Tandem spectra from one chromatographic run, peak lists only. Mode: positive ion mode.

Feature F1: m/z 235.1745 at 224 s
# Product m/z,int
105.0684,100
122.0929,52
128.0726,21
220.0915,21
195.9172,17
131.0837,16
196.9186,16
208.9937,16
151.1079,16
123.1043,15
125.1033,15
154.9538,14
194.9878,14
161.0152,13
197.8470,13
219.9439,13
106.0738,13
146.0015,13
149.0572,12
109.0677,12
147.1075,12
224.0779,12

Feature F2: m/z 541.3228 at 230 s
# Product m/z,int
539.2070,100
483.5656,17
252.2035,15
477.2835,14
277.1758,14
375.0086,14
447.8444,12
233.1569,12
240.0545,12
359.0554,12
498.4964,12
163.1106,11
440.0985,11
239.0318,11
321.2491,11
460.2152,11
480.4761,11
174.1034,11
270.1953,11
294.2136,11
311.1273,11
367.1335,11

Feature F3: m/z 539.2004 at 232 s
# Product m/z,int
539.2078,100
537.2696,7
455.1698,5
478.2541,5
402.1435,5
495.8057,4
367.1314,4
393.9909,4
247.1091,4
307.8537,4
209.1148,4
444.9390,4
537.3111,4
319.2334,3
519.4685,3
403.4897,3
138.0982,3
199.0949,3
490.0786,3
537.0989,3
337.2437,3
438.1095,3

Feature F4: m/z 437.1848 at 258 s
# Product m/z,int
357.2005,100
363.1482,80
407.1282,68
145.1012,67
419.2451,64
236.1023,63
246.0746,63
243.9406,61
375.2520,61
435.2388,61
296.0639,60
351.8474,59
163.1159,56
300.9159,56
143.0300,53
239.1090,53
288.9529,53
309.1298,52
374.0577,52
397.0826,52
434.2147,52
310.1630,51

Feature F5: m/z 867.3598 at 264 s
# Product m/z,int
453.1672,100
454.1681,34
437.1906,20
455.1664,11
456.1574,9
453.0853,4
299.9844,4
374.1694,4
455.0867,4
158.9611,3
301.1784,3
437.4850,3
781.3683,3
134.9980,3
340.1633,3
443.1609,3
365.2031,3
587.0010,3
395.1772,3
501.7982,3
668.7602,3
751.4224,3

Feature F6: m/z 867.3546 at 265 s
# Product m/z,int
453.1682,100
454.1699,38
437.1960,36
455.1686,20
438.1980,7
430.4084,7
450.9726,6
455.0880,5
395.0554,5
317.1431,5
350.1329,5
353.1748,4
152.8358,4
454.0756,4
414.0944,4
592.1346,4
647.2169,4
792.8451,4
488.7986,4
679.3860,4
393.0720,4
737.9918,4

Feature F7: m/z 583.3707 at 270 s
# Product m/z,int
360.1843,100
432.3378,78
500.8175,63
580.3745,63
151.0738,59
494.2868,58
119.0888,57
273.1383,57
422.8553,55
428.8809,55
424.8263,54
467.2234,54
519.5043,53
271.0535,51
295.2014,51
581.2906,51
493.0751,50
507.8889,50
317.2025,49
341.8281,49
362.8371,49
430.1637,49

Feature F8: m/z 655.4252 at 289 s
# Product m/z,int
560.7732,100
362.1930,95
441.3024,87
499.3366,87
594.8146,87
252.0268,85
371.0074,84
375.2211,82
590.7391,78
211.0679,76
557.0183,76
287.1692,75
392.3019,75
337.2255,73
362.9813,73
371.1531,73
400.2220,69
335.2073,67
515.3533,67
549.4670,67
577.1233,67
577.2955,67

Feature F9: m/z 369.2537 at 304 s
# Product m/z,int
295.1872,100
351.2498,32
293.2149,25
333.2075,23
254.1851,19
359.6940,18
296.1896,17
135.0560,16
288.1688,16
144.9768,15
350.2653,14
220.1452,14
286.1721,14
295.0001,13
211.1368,13
292.9369,13
308.1092,13
197.1159,13
295.0616,13
328.1034,13
222.1668,13
253.1789,13

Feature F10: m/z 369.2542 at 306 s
# Product m/z,int
295.1890,100
113.0198,25
254.1803,18
269.1653,15
351.2488,12
283.1889,11
352.2492,11
225.1502,10
305.1746,9
312.9670,9
291.1852,9
98.0334,9
303.1266,9
163.9153,8
282.1326,8
349.1537,8
190.1341,8
265.1034,8
285.2738,8
294.1777,8
197.9791,8
226.1829,8

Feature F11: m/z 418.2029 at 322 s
# Product m/z,int
199.0754,100
140.9737,88
300.9125,75
347.1665,72
335.2038,69
338.2242,69
107.9607,67
203.1427,67
371.1265,67
390.8881,67
259.1289,66
267.9137,66
349.0418,66
357.2042,66
112.0837,63
136.9872,63
187.0794,63
151.1228,61
174.0564,61
177.0522,61
281.1369,61
285.1156,61

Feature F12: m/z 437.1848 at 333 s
# Product m/z,int
233.0938,100
389.1905,89
286.1621,87
307.6832,87
291.1873,82
135.0764,77
156.9900,77
369.2657,77
391.2113,76
235.0823,73
307.1667,73
363.1677,73
420.1591,71
403.2386,69
341.0197,68
348.0612,68
357.0264,66
343.1917,65
423.3474,65
163.1416,63
433.3573,63
250.2735,61

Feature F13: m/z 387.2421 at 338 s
# Product m/z,int
327.2292,100
309.2045,19
328.2310,14
329.2324,11
387.2392,9
310.2039,8
174.1325,6
329.1937,6
165.0893,5
229.0784,5
385.2342,5
185.1379,5
311.1944,5
307.1801,5
285.0213,4
373.1882,4
367.1530,4

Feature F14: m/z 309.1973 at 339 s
# Product m/z,int
149.0936,100
166.0957,20
235.1308,20
207.0999,15
291.1935,14
195.1013,12
292.2002,9
274.1940,8
150.0986,7
148.0884,7
264.2073,6
167.1050,6
193.1175,6
293.2064,6
171.1227,5
237.1097,5
250.2103,5
251.1985,5
284.1621,5
290.1825,5
109.0990,5
138.8713,5

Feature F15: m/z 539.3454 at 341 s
# Product m/z,int
325.1616,100
326.1625,15
155.0674,12
367.1642,8
193.0847,8
535.1081,7
182.0579,6
256.9863,6
328.2830,5
348.1792,5
266.9109,5
303.2021,5
401.2217,5
414.3442,5
323.1606,5
370.2254,4
388.2555,4
441.3145,4
325.2643,4
387.3031,4
171.1849,4
315.2097,4

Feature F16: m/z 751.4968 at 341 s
# Product m/z,int
327.2288,100
387.2506,82
388.2501,24
328.2322,16
389.2553,6
369.2610,4
751.5023,3
329.2359,2

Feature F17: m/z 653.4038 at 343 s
# Product m/z,int
327.2271,100
387.2493,38
328.2235,19
388.2518,12
291.1868,9
487.1176,8
319.1907,8
291.1289,7
211.0678,7
391.1869,7
368.2519,7
538.6082,7
289.1551,7
201.1221,6
230.1067,6
135.0465,6
579.1426,6
292.1656,6
133.9754,6
291.1051,6
385.2261,6
555.2485,6

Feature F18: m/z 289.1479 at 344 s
# Product m/z,int
287.2362,100
269.2246,32
229.1935,17
233.0914,16
147.1169,14
259.2409,13
121.1027,12
123.1190,12
173.1311,12
161.1288,11
137.1319,11
270.2300,10
133.1042,10
213.1654,9
135.1162,9
145.1015,8
107.0856,8
189.1570,8
219.1701,7
217.1599,7
230.2025,7
109.1021,7

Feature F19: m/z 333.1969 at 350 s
# Product m/z,int
204.1116,100
135.0767,28
247.1297,25
245.1146,14
205.1143,9
163.0730,8
207.0976,8
236.0985,5
313.1737,5
152.0414,5
331.1803,5
167.0639,5
121.0251,4
221.1128,4
203.1063,4
246.1130,4
153.0542,4
287.1573,4
308.0767,4
107.0524,4
121.1030,3
149.0595,3

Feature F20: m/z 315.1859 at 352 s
# Product m/z,int
299.1998,100
209.1316,78
245.1515,70
201.1217,69
117.0684,67
243.1759,59
227.1410,53
129.0715,46
143.1059,41
186.1029,41
131.0907,39
134.0673,39
180.1105,39
197.0916,36
185.1290,35
105.0722,34
143.0846,34
145.1009,34
246.1584,34
122.1004,33
234.0115,33
167.0794,32

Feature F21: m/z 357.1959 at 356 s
# Product m/z,int
270.1590,100
230.1273,62
329.1720,61
337.1826,60
220.9698,56
355.1842,52
311.1595,51
183.0829,48
229.1204,47
239.9471,38
220.9402,34
271.1302,30
132.0337,29
186.0736,29
253.1912,29
231.1444,29
312.1637,29
355.1050,28
91.0501,28
134.0655,28
219.1039,28
261.9175,27

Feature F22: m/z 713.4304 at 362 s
# Product m/z,int
403.2547,100
407.1823,91
243.1117,79
408.1759,79
405.1915,67
320.2556,64
710.3215,64
625.0789,63
176.0924,61
353.2644,59
563.2563,59
526.1602,57
666.0208,57
711.8124,57
309.1059,55
356.9171,55
529.1721,55
253.0806,54
409.3287,53
481.1672,53
217.1111,50
229.1090,50

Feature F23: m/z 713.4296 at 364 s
# Product m/z,int
227.0614,100
331.1866,70
135.0511,64
226.9625,61
301.0400,59
380.1411,56
480.1668,51
277.2987,49
445.1461,49
709.8282,48
377.1666,47
441.1350,47
315.1922,46
526.8389,46
243.9249,45
293.8828,45
285.7879,43
240.9684,41
637.2583,41
219.1242,40
323.7586,40
527.2181,40

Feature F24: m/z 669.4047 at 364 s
# Product m/z,int
357.2010,100
358.1991,48
388.2518,36
537.0204,29
315.1865,26
227.0724,23
337.1779,21
359.2268,21
556.0978,21
307.1347,21
204.0769,20
215.0596,20
245.0764,20
245.9809,19
604.3423,19
111.8836,18
361.1822,18
387.2470,18
335.2437,17
282.0518,17
370.1835,17
226.9475,17

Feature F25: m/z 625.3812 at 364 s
# Product m/z,int
625.3880,100
333.2013,14
313.1742,12
458.6542,12
181.1434,10
433.0420,10
481.3320,10
195.0407,10
205.0855,9
327.2202,9
199.1258,8
354.1845,8
489.0965,8
623.4066,8
180.1402,8
317.2096,7
551.1664,7
167.1055,7
187.1120,7
217.0842,7
288.9189,7
291.1221,7

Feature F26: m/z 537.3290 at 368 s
# Product m/z,int
535.3292,100
489.2904,83
423.0437,77
429.1077,77
107.9606,73
233.0600,73
492.9072,73
534.3074,73
403.2020,72
405.2428,70
237.1801,68
529.9227,68
460.9035,67
428.3535,63
253.9389,62
378.1105,62
460.1816,62
150.9784,58
325.1560,58
408.2816,58
440.7841,58
455.2421,58

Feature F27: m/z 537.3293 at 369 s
# Product m/z,int
519.5048,100
531.9771,88
535.3159,88
106.0376,83
215.1063,79
485.8095,79
245.0671,77
243.1313,76
331.1600,71
356.1875,71
377.1705,68
534.4002,68
149.1278,67
407.7186,67
535.6238,67
122.9555,65
534.7535,65
535.3731,65
214.0393,62
346.1286,62
435.1606,62
484.8273,62

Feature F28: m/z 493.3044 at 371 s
# Product m/z,int
355.1885,100
205.0502,72
381.1929,68
450.8269,65
127.0340,64
349.8596,64
401.1655,64
175.0290,61
151.0124,59
181.0119,59
377.1738,59
352.8292,58
153.0542,57
346.2910,57
222.9767,55
262.0940,55
304.1383,55
455.2922,55
491.3151,55
390.1517,54
187.0246,52
382.1883,52

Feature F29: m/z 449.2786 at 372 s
# Product m/z,int
372.1689,100
259.0642,29
337.1612,20
178.9798,19
386.7623,19
205.1214,18
446.2632,18
181.0842,16
269.1492,16
431.0055,16
105.0682,16
365.1432,16
214.1554,15
239.0624,15
244.0147,15
331.1559,15
405.2621,15
309.1642,15
412.1710,15
413.1616,15
216.7644,14
332.2229,10

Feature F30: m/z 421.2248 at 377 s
# Product m/z,int
335.2066,100
234.1212,78
419.1749,68
165.0481,66
237.1735,65
250.1754,63
397.1928,63
337.1866,62
333.1836,60
417.4977,60
317.2020,59
351.1898,59
223.1238,56
142.0744,53
373.1721,51
339.1893,50
318.8601,49
321.1434,49
418.2054,49
206.1253,43

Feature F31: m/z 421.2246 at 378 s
# Product m/z,int
321.1407,100
418.2104,57
419.2071,28
374.1816,20
351.1815,19
309.1224,19
361.1646,17
383.2088,16
333.1720,16
373.1839,15
401.1458,14
419.2780,14
311.0606,14
107.9720,13
369.1958,13
183.1148,13
215.0974,13
285.1420,13
278.1608,12
341.0701,12
342.7152,12
161.1288,12

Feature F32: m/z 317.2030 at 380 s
# Product m/z,int
315.1941,100
187.1465,13
299.2000,13
219.1330,9
283.1996,8
277.2159,8
223.1719,7
211.1517,6
161.1326,6
163.1514,6
195.1353,6
219.9293,6
210.9551,5
277.1794,5
132.0907,5
158.1064,5
105.0694,5
131.0838,5
189.1677,5
246.7713,5
271.1583,5
172.1629,5

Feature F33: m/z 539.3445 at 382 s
# Product m/z,int
539.3526,100
325.1595,44
537.3367,30
199.0589,21
524.1238,12
480.5112,12
326.1551,11
273.1578,10
473.1660,10
536.3008,9
170.8361,9
147.0810,8
536.3469,8
296.2314,8
455.1780,8
145.0987,7
335.2253,7
520.2379,7
537.1124,7
79.0863,7
309.1680,7
252.9818,7

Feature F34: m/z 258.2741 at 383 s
# Product m/z,int
256.2971,100
256.2626,85
208.9478,66
256.0301,57
105.0683,56
211.8695,53
173.1253,49
97.1033,48
200.1550,47
241.2692,46
125.0677,45
240.2705,41
256.7216,38

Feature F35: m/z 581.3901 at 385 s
# Product m/z,int
579.3857,100
441.2823,13
551.3824,8
549.3847,7
442.2848,6
447.1709,5
152.0784,5
431.1176,4
566.7083,4
546.0428,4
579.4943,4
127.0745,4
243.0924,4
428.8765,4
549.5132,4
577.1229,4
384.6598,4
442.1303,4
501.3341,4
296.1869,3
317.2114,3
354.1731,3

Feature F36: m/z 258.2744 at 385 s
# Product m/z,int
258.2779,100
256.3000,40
256.2679,18
241.1939,11
206.1206,8
173.1305,7
174.1324,7
121.0997,7
234.9438,7
142.9513,6
191.1795,6
256.2058,6
171.1146,6
190.9787,6
192.9615,5
143.0822,5
183.1122,5

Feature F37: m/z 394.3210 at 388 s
# Product m/z,int
317.2046,100
251.0954,37
295.1835,35
392.3189,31
311.2152,29
100.1134,27
157.0071,26
348.1384,24
265.1093,23
313.8895,23
392.2661,23
309.0696,22
333.1676,22
113.0233,22
193.0863,22
239.1734,22
319.2243,22
329.1707,22
372.1543,22
230.1640,21
370.1872,21
235.1184,20

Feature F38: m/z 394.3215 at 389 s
# Product m/z,int
317.2064,100
392.3094,74
235.1324,32
315.1890,29
255.1490,28
318.2147,26
333.1729,25
203.0378,22
319.2089,22
152.9488,21
294.1903,20
329.2543,20
165.1227,20
158.9687,19
290.7388,19
241.1518,19
328.1790,19
333.2027,19
392.2195,19
133.9710,19
379.2767,19
185.0271,18

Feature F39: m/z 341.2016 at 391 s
# Product m/z,int
339.1890,100
339.2475,46
263.1316,36
163.0726,33
185.1298,30
171.1165,27
249.1502,22
209.1263,20
226.1716,20
307.2083,20
269.1432,19
319.9201,19
129.0703,18
113.0932,18
325.2076,18
173.1275,17
315.1534,17
179.0809,17
280.2297,17
211.1431,16
286.1952,16
299.1678,16

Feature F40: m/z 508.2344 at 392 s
# Product m/z,int
448.2210,100
450.2332,46
250.1691,43
292.1113,41
431.2810,40
306.8872,37
427.2684,37
321.1995,33
359.8293,33
128.9573,32
193.1469,32
133.0900,31
380.8595,31
177.1157,30
451.2420,30
463.2609,30
147.1197,30
261.0901,30
310.9873,30
442.8466,30
129.0703,29
257.2259,29

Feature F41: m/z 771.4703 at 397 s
# Product m/z,int
435.2397,100
525.2778,83
639.5165,79
339.1838,78
302.1359,76
367.8819,75
554.2221,73
157.0920,71
547.3043,71
504.9239,70
678.4872,70
501.2632,68
611.7388,68
288.9156,67
305.2159,67
536.3889,65
582.8850,65
698.1786,65
331.1782,63
704.3137,63
199.1455,62
755.7605,62

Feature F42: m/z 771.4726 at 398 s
# Product m/z,int
226.9557,100
163.0674,69
709.4620,67
694.3914,62
622.7902,61
716.3600,60
195.1491,53
349.2385,52
419.1835,52
467.0166,52
705.4968,48
326.1767,47
769.5010,46
305.0591,45
718.9781,44
768.2979,44
362.9108,43
400.8909,43
534.1505,43
558.1219,43
295.1739,42
492.2531,42

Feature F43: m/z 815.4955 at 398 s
# Product m/z,int
414.1781,100
384.7964,92
247.1184,85
301.1366,85
741.2535,83
499.1616,77
431.1424,75
459.1656,75
327.2236,70
360.2445,68
257.1459,66
301.1919,66
351.8134,66
488.8278,66
631.3479,66

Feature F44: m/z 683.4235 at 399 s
# Product m/z,int
334.8391,100
611.3445,92
344.9482,89
371.0723,83
371.1758,83
275.1418,81
278.2041,74
622.1149,74
542.7224,72
636.3589,72
666.4093,72
198.0991,70
419.2406,70
427.0688,70
447.1456,70
681.3983,70
226.9526,68
504.2484,68
201.0430,66
259.1221,66
401.1662,53

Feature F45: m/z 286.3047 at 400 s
# Product m/z,int
284.2925,100
284.2291,73
284.3323,70
268.2924,69
162.0549,42
250.1595,41
267.2329,40
147.1075,36
158.1263,35
217.1134,35
254.0941,35
206.0863,34
208.9851,33
284.1514,33
180.1829,32
229.0872,32
240.9095,32
133.1036,31
71.8791,31
253.9546,31
255.0755,31
264.8403,31

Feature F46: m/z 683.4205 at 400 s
# Product m/z,int
597.3141,100
300.9190,89
407.1599,76
641.1679,69
550.3907,65
158.9623,56
488.1415,56
225.0175,55
547.3458,52
671.5933,51
646.7390,49

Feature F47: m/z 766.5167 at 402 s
# Product m/z,int
766.5277,100
424.8904,61
121.0648,50
151.1203,49
243.9377,47
567.1447,46
630.7033,42
335.1161,41
165.1660,39
585.1263,39
701.0213,39
231.1647,38
633.7511,38
678.8241,37
711.3511,37
288.0265,36
299.1678,36
403.1819,36

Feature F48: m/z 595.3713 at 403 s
# Product m/z,int
593.3627,100
312.0697,71
498.3270,71
591.9063,69
213.1030,65
227.0558,64
533.4618,64
509.3484,61
298.1604,58
286.1182,56
309.9145,56
445.0488,56
536.1223,56
575.1031,56
406.4141,55
365.9950,53
389.2296,53
176.0791,52
358.7508,52
504.2717,52
247.1095,51
339.1952,51

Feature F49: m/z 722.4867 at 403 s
# Product m/z,int
706.4925,100
705.4846,98
381.1941,76
235.0944,74
175.0927,71
185.0921,71
341.1996,69
473.1670,69
670.9398,68
401.1986,65
510.8634,61
161.0155,60
363.2055,60
653.1592,60
677.1614,60
407.2331,58
447.8918,58
502.3026,58
534.1608,58
288.9362,56
450.2115,56
247.2043,53

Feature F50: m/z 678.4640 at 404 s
# Product m/z,int
145.0990,100
227.0648,86
123.1146,83
191.1056,74
354.3049,73
414.1911,70
365.2567,68
226.9483,64
192.1443,62
258.0984,61
294.1324,61
359.2033,61
404.9108,58
631.0992,58
375.1444,55
597.4055,55
440.8932,53
597.3354,53
661.4335,50
419.1767,38

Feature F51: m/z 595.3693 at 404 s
# Product m/z,int
509.2762,100
156.0809,66
275.1233,61
133.9847,58
550.1346,58
567.1971,58
403.1982,56
245.1234,55
279.0750,55
593.3401,55
139.0730,52
234.1187,51
257.1941,51
320.1696,51
321.2603,51
171.0648,49
441.2440,49
202.0803,48
267.1194,48
349.1571,48
441.2148,48
533.2500,48

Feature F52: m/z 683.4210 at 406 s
# Product m/z,int
371.1672,100
373.1609,72
559.2089,72
533.1434,66
218.0735,58
149.1046,55
676.3004,55
356.1760,54
226.9518,50
381.2088,50
679.4763,50
243.9385,49
639.0830,49
199.0919,48
347.3440,48
451.7872,48
135.0464,46
679.3941,46
249.0714,45
281.1265,43
319.2118,43
363.2616,43

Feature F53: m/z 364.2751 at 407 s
# Product m/z,int
364.2785,100
221.1720,36
250.1741,22
232.1406,11
222.1756,11
347.2677,10
346.3390,10
164.1022,9
248.1641,9
276.1892,9
362.2388,9
158.9646,9
123.0810,8
192.1450,8
327.2303,7
122.0598,7
237.0079,7
137.0777,7
303.2744,7
226.9513,6
347.2990,6
165.1171,6

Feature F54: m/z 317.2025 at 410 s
# Product m/z,int
317.2067,100
151.1103,6
302.2254,5
161.1363,5
119.0862,5
155.1073,5
191.1133,5
297.0711,5
221.0817,5
139.0423,4
129.0724,4
173.1278,4
237.9252,4
163.1156,4
315.2218,4
165.1633,4
174.1270,4
228.1963,4
276.1230,4
283.2109,4
301.2159,3
107.0854,3

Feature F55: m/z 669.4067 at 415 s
# Product m/z,int
579.3845,100
580.3941,38
376.2669,17
359.2288,17
549.3601,16
639.8140,15
485.3232,15
189.1159,14
211.0797,14
235.1279,13
189.0146,13
364.2894,13
667.4384,13
255.1649,12
559.4076,12
667.3046,12
185.1001,12
523.0180,12
624.3071,12
179.0948,12
411.2636,12
194.1275,11

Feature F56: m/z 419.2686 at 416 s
# Product m/z,int
419.2748,100
175.0897,3
305.1078,3
105.0724,2
293.1321,2
155.0701,2
293.2654,2
417.2489,2
341.2173,2
137.0543,2
351.8321,2
323.1069,2
333.1658,2
142.0664,2
234.1422,2
279.0646,2
362.3025,2
291.1118,2
386.2071,2
203.8352,2
289.0338,2
320.2262,2

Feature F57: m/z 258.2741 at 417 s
# Product m/z,int
256.2608,100
197.9730,68
119.0822,65
176.1527,63
157.0993,62
256.1192,62
203.1027,60
119.9523,53
214.1353,51

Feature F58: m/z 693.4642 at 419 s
# Product m/z,int
693.4728,100
497.3306,12
228.9003,10
360.2441,10
288.9151,9
217.9322,9
355.0872,9
375.2395,9
492.8709,9
226.2131,8
615.0798,8
679.2067,8
223.0689,8
286.1004,8
322.8669,8
341.1954,8
383.1851,8
553.3639,8
158.9607,7
347.2769,7
354.1614,7
650.2203,7

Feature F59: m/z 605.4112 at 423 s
# Product m/z,int
226.9505,100
107.0896,90
603.5426,85
521.3394,80
182.1225,79
175.1083,75
353.2936,75
475.3510,75
253.1878,74
332.2172,71
525.1136,71
159.1041,69
207.1278,69
411.3600,69
139.9522,67
269.3033,67
335.2393,67
430.3042,67
285.2028,66
369.1963,66
241.1600,64
319.1695,64

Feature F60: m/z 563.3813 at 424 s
# Product m/z,int
561.3951,100
349.1221,10
270.3189,8
265.1122,7
404.9497,7
339.1613,7
175.9518,6
365.6932,6
199.0722,6
245.1042,6
462.8105,6
356.9124,6
432.4696,6
477.2224,6
291.0912,6
560.3906,5
508.2470,5
238.8993,5
274.1882,5
249.0587,5
293.1799,5
409.3393,5

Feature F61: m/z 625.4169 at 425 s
# Product m/z,int
441.2816,100
442.2873,40
383.2384,31
455.2964,16
384.2443,16
163.0688,15
425.2818,14
457.3021,13
456.2943,13
377.2361,10
385.2398,9
426.2919,9
411.2664,9
443.2914,8
226.9477,8
559.8730,8
377.4139,8
593.3965,8
329.2430,7
341.2247,7
367.2672,7
135.0521,7

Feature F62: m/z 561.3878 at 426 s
# Product m/z,int
288.9195,100
559.2656,95
348.3093,67
173.0755,58
286.9296,58
288.1851,56
133.9800,55
371.2334,55
524.3974,55
559.5952,54
143.1013,51
271.3221,51
220.9280,50
138.1309,47
218.0971,47
430.3080,47
149.1010,46
196.1207,46
220.8540,46

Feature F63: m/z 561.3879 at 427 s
# Product m/z,int
561.3953,100
559.2852,16
559.5731,16
270.3176,12
376.8617,10
277.1631,9
315.1077,9
449.1810,8
196.1376,8
469.8436,7
559.3735,7
335.2403,7
369.2271,7
444.8848,7
235.1367,7
157.0971,6
334.8286,6
477.0496,6
498.0690,6
233.1635,6
270.2024,6
156.9799,6

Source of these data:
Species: Cyanobacteria
Instrument: maXis
Study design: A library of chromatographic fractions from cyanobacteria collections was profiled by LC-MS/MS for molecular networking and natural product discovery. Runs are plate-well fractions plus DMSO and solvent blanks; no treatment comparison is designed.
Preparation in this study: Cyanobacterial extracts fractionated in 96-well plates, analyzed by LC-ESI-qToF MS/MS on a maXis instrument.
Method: LC-ESI-qToF MS/MS, maXis
Title: Cyanobacteria
